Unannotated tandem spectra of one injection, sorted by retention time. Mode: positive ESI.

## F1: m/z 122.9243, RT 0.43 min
40.960=100

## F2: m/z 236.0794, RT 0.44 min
80.947=59|236.079=100

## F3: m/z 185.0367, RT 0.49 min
62.817=24|143.991=100|144.044=4

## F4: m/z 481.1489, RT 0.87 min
85.898=3|139.061=3|176.958=6|189.087=37|219.170=24|243.068=36|243.103=2|243.167=2|277.107=58|277.177=4|301.008=16|319.342=3|335.060=34|335.159=2|342.218=5|374.165=5|463.972=49|481.146=100

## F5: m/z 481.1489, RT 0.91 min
159.144=14|178.942=100|178.972=9|196.971=74|197.030=3|247.268=15|302.985=23|312.713=41|312.746=12|367.138=26|367.172=4|395.022=34

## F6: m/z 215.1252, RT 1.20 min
56.074=5|83.983=60|84.031=3|92.905=1|101.939=29|107.091=7|127.042=47|127.101=3|152.984=40|153.017=4|153.053=67|153.120=2|215.126=100

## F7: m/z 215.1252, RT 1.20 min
55.933=27|56.936=100|56.975=6|82.980=13|92.898=22|105.960=12|105.975=2|106.947=21|144.057=44|144.102=4|194.804=7

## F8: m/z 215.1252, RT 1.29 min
63.001=13|96.959=14|96.996=1|102.939=18|148.990=12|149.014=2|150.969=7|158.995=6|168.103=3|169.077=8|173.062=21|173.130=1|187.109=7|215.124=100

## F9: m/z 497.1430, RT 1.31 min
205.054=1|279.169=1|340.071=1|351.708=1|368.651=1|415.109=1|456.151=1|479.126=1|480.147=1|497.141=100

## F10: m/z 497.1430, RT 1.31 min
81.957=16|81.974=3|123.842=4|132.053=5|159.115=10|176.124=13|186.223=6|196.951=7|217.240=3|231.025=12|248.054=10|297.155=6|308.081=20|333.063=9|335.135=9|346.067=4|381.169=4|497.144=100

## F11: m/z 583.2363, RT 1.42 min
70.064=4|132.101=4|133.058=4|137.060=4|157.097=5|187.145=6|204.055=5|243.123=5|243.134=5|333.079=17|335.095=27|389.194=20|494.211=28|495.221=12|521.236=100|522.238=7|537.233=57|538.230=11

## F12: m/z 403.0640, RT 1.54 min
70.065=13|95.084=14|147.006=24|174.970=12|177.054=13|185.019=8|199.033=8|199.051=9|202.044=9|209.004=20|217.047=9|227.016=100|293.031=13|339.106=8|354.251=13|367.334=7|369.149=7|385.100=9

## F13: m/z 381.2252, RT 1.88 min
56.964=74|57.034=62|67.053=83|84.959=90|129.068=88|129.123=11|144.078=82|154.101=8|164.118=69|173.060=100|173.120=10|174.876=40|191.104=88|200.044=35|219.113=35|251.318=43|280.076=34|381.223=12

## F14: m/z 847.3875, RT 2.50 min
83.009=5|111.041=22|157.101=4|179.083=19|249.089=22|267.099=9|267.135=8|323.161=4|327.157=100|328.160=3|355.151=14|367.151=43|415.173=8|503.226=44|504.227=2

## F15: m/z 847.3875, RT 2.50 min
83.010=39|111.004=7|111.041=100|111.079=3|157.101=53|179.083=80|180.084=4|239.105=4|249.089=100|267.099=14|267.134=7|279.172=4|295.166=19|323.161=40|327.158=18|355.151=19|367.151=50|415.172=4

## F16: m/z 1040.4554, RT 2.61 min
111.005=20|111.041=23|112.045=5|173.096=11|195.078=63|196.080=23|237.086=6|239.104=9|240.104=5|283.095=12|284.098=5|371.146=100|372.150=47|432.172=6|471.196=7|472.203=9|531.220=34|532.223=32

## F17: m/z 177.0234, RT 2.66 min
44.978=16|45.015=13|46.995=17|56.964=21|61.010=7|70.980=13|71.030=5|73.047=8|75.026=27|99.928=31|114.952=100|115.001=7|118.997=4|133.013=8|141.004=5|162.969=8|172.941=4|174.916=4

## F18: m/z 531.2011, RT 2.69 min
98.983=6|111.041=4|126.978=5|127.015=4|157.102=19|195.078=12|255.070=5|255.097=4|265.062=41|283.073=28|283.111=16|343.130=100|344.133=4|351.685=4|355.116=4|371.128=33|431.151=19|531.201=45

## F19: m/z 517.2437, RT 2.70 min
83.010=34|111.005=11|111.041=83|142.077=4|157.101=50|158.105=3|179.083=46|239.105=3|245.116=2|249.089=100|250.091=3|267.099=10|267.134=5|327.157=12|355.152=10

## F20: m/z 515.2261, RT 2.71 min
83.010=19|111.004=3|111.041=63|112.044=2|157.101=11|179.083=48|239.103=7|246.120=5|249.088=59|267.099=16|267.134=9|327.156=100|328.156=3|355.151=13|415.170=3|515.227=5

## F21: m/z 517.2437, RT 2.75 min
83.010=37|111.005=13|111.041=91|142.078=2|157.101=62|179.083=49|239.104=4|249.088=100|250.092=3|267.099=10|267.134=4|327.157=12|355.152=11

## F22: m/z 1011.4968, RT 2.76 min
83.010=39|111.005=8|111.041=93|157.101=35|179.083=74|239.104=8|249.089=100|250.091=3|267.099=15|267.135=11|327.156=61|355.152=12|415.173=4

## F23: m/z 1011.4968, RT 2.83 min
83.010=31|111.005=8|111.041=97|111.096=3|157.101=26|179.083=65|239.105=7|249.089=100|249.147=3|250.091=3|267.100=15|267.136=9|291.121=3|327.157=61|355.151=12|373.126=4|415.172=4|517.206=3

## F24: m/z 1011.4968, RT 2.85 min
111.041=2|179.083=3|249.089=3|327.157=15|355.150=3|415.173=4|517.205=16|517.240=100|517.353=3|518.243=4|1011.490=22

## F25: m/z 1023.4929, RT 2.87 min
249.088=2|267.099=3|327.156=7|339.155=11|367.151=6|427.172=5|517.206=8|517.240=41|529.240=100|529.355=3|530.242=5|1023.491=36

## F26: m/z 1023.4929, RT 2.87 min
83.010=19|111.004=9|111.040=21|123.041=100|157.101=17|179.083=33|239.103=13|249.088=69|250.091=4|267.098=17|279.133=5|327.157=15|339.155=33|355.149=4|367.150=7|373.126=5|427.173=5|517.203=8

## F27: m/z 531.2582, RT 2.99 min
83.010=11|111.005=3|125.058=45|157.101=8|179.083=25|239.104=6|249.089=45|267.099=16|281.152=12|341.173=100|342.176=4|369.168=15|429.189=5|531.256=11

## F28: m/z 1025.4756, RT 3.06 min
55.054=2|71.049=2|83.009=2|83.049=28|125.057=18|157.100=4|159.101=2|179.082=8|181.083=100|181.133=4|187.095=2|227.088=5|249.089=10|291.123=22|341.172=6|417.152=31|517.204=62|518.207=3

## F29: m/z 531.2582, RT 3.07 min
83.009=34|111.004=16|111.041=5|125.057=100|125.099=4|125.127=2|142.077=6|157.101=60|179.083=43|223.110=2|239.103=6|249.088=93|250.092=3|267.099=13|281.152=7|341.172=19|369.167=7|429.189=3

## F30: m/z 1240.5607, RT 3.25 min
281.114=3|296.133=3|383.179=5|471.196=2|630.323=4|631.272=100|632.057=3|632.276=86|632.445=2|633.289=3|918.902=3|937.461=3|1072.916=5|1208.226=2|1240.556=41

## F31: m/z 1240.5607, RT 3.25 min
172.083=2|210.083=5|336.090=2|387.136=2|571.247=4|573.265=10|631.271=91|631.394=3|632.276=100|632.620=2|633.288=12|633.353=3|634.286=3|646.241=2|732.267=2|1240.560=2

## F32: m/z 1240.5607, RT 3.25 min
143.084=5|231.100=8|278.111=9|295.131=8|340.159=7|341.133=9|369.130=12|471.206=10|472.196=11|513.249=7|531.220=11|532.217=9|572.251=13|630.258=7|631.271=90|632.274=100|633.284=24|842.480=9

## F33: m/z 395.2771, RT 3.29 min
58.960=51|71.049=100|71.081=6|136.075=46|139.005=48|139.029=4|140.999=41|141.049=2|179.073=39|179.112=6|192.784=20|194.058=26

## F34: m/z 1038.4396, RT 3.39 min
195.099=5|291.121=3|529.205=40|530.209=41|531.221=100|532.224=44

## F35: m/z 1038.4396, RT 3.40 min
55.054=4|83.049=50|84.053=5|193.083=47|194.087=7|195.099=100|196.103=12|241.104=6|291.123=38|292.126=11|429.151=15|430.155=7|431.168=26|432.171=8|529.205=20|530.208=17|531.221=68|532.225=21

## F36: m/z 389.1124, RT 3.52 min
149.045=48|167.054=4|207.033=10|223.064=100|223.137=3|224.065=3|281.051=49|282.052=3|297.082=24|298.085=2|355.070=10|371.101=3

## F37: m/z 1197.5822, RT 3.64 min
195.077=5|309.145=2|369.131=3|371.146=10|387.142=2|469.183=7|485.213=10|545.236=8|585.267=13|645.288=100|646.291=4

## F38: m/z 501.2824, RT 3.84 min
251.104=63|252.107=4|269.115=15|339.156=2|357.167=100|357.262=3|358.170=5|501.282=50

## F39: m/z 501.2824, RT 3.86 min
83.049=4|183.117=3|207.114=3|229.123=3|251.105=100|251.188=2|252.108=5|269.115=37|357.167=44

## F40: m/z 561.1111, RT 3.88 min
43.055=36|73.047=14|111.040=35|138.935=10|142.082=35|144.085=10|146.107=38|157.099=34|158.104=37|195.068=16|225.061=22|249.085=37|249.115=6|270.987=6|387.946=28|545.084=24|558.338=7|561.109=100

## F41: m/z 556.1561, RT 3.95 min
73.046=5|133.085=2|207.033=12|223.063=25|225.042=13|266.999=5|281.051=25|282.049=3|297.084=2|341.018=2|355.069=100|355.141=3|356.068=9|371.101=10|429.087=4

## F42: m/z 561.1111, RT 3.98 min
57.069=21|124.012=52|131.047=58|131.068=8|179.889=33|239.007=76|257.080=47|257.124=6|278.946=26|360.069=16|386.169=35|460.217=100|460.684=21|520.058=9

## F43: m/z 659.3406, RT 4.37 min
83.010=3|111.005=3|111.041=10|157.102=2|179.083=13|249.088=19|267.099=8|267.134=7|267.156=15|327.157=65|327.246=2|328.161=4|355.152=25|415.172=10|659.341=100

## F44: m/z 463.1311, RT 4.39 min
73.046=14|149.045=12|207.032=24|223.063=57|223.137=2|224.065=3|266.999=17|281.051=100|282.052=5|297.082=4|341.017=5|355.070=23

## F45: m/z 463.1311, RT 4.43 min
73.046=15|149.045=16|207.032=25|223.063=72|224.065=3|266.999=13|281.051=100|282.053=4|297.082=5|341.018=5|355.070=24|356.069=2

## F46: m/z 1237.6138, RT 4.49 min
573.268=100|574.271=4|687.336=25|1237.614=29

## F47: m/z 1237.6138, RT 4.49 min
83.049=11|237.146=48|283.152=2|291.123=16|473.215=18|527.261=2|573.268=100|574.270=3|587.283=2|627.314=5|687.336=29

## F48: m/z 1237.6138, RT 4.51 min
573.268=100|574.269=4|687.334=23|1237.612=32

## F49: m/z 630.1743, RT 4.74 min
207.031=3|209.011=3|223.063=54|225.042=6|277.215=2|281.051=66|297.082=23|298.085=2|299.063=2|341.018=7|355.070=100|355.161=2|356.071=5|371.101=35|429.088=33|430.088=3|445.119=4

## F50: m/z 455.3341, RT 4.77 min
57.069=100|112.992=29|139.006=57|361.980=13|362.983=13

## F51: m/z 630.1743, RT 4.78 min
73.046=5|207.030=4|223.062=30|266.997=3|281.051=36|297.081=14|327.240=3|355.070=100|355.163=3|371.101=29|429.089=17|430.082=2

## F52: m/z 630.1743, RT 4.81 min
73.047=8|149.045=2|223.064=19|224.063=3|225.043=6|267.000=4|281.052=23|297.082=8|341.017=4|355.070=100|355.164=2|356.072=3|371.102=28|372.098=2|429.088=24|445.124=3

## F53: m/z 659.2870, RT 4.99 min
92.055=19|161.054=14|216.064=15|286.108=9|300.087=13|307.069=4|333.206=5|345.145=5|372.196=5|391.163=8|416.120=3|476.212=10|488.178=16|523.233=5|571.285=20|599.232=6|627.215=3|659.288=100

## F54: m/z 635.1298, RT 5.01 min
57.068=86|122.029=10|163.075=11|212.987=79|213.027=8|221.186=26|275.109=65|275.148=8|327.193=12|413.330=23|436.270=29|455.183=63|487.260=23|499.206=32|501.724=11|589.235=58|631.141=17|635.126=100

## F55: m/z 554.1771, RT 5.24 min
73.047=10|207.033=5|223.064=42|266.999=14|281.051=23|297.082=7|341.017=3|355.070=100|356.071=7|371.102=41|372.103=3|429.089=2

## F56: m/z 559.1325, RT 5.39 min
89.061=28|131.004=35|131.017=6|190.094=26|195.170=14|209.031=78|224.063=59|224.095=6|231.189=50|231.256=3|251.049=100|251.124=9|281.930=25|282.048=13|325.229=31|411.142=47|501.345=51|559.129=76

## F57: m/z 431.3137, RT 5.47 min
41.038=100|87.091=94|237.128=71|399.713=6

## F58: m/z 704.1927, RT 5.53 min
69.069=5|73.047=100|73.079=5|91.054=5|147.065=19|169.024=5|192.980=5|207.032=47|223.064=76|225.041=5|266.999=41|281.051=97|282.049=18|324.985=8|341.018=86|355.070=86|356.070=5|429.089=19

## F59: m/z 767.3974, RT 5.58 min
399.177=19|723.406=100|723.541=3|724.409=7|767.396=34

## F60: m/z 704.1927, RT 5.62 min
207.033=2|223.064=38|266.999=7|281.050=13|297.084=15|299.061=3|341.019=4|355.071=100|355.163=3|356.070=3|371.102=45|372.102=4|415.038=7|429.089=44|430.094=3|445.120=4|563.076=3|575.502=10

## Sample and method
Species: Thapsia garganica
Preparation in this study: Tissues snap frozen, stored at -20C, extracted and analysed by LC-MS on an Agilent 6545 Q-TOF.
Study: Thapsia Chemical Defense
Keywords: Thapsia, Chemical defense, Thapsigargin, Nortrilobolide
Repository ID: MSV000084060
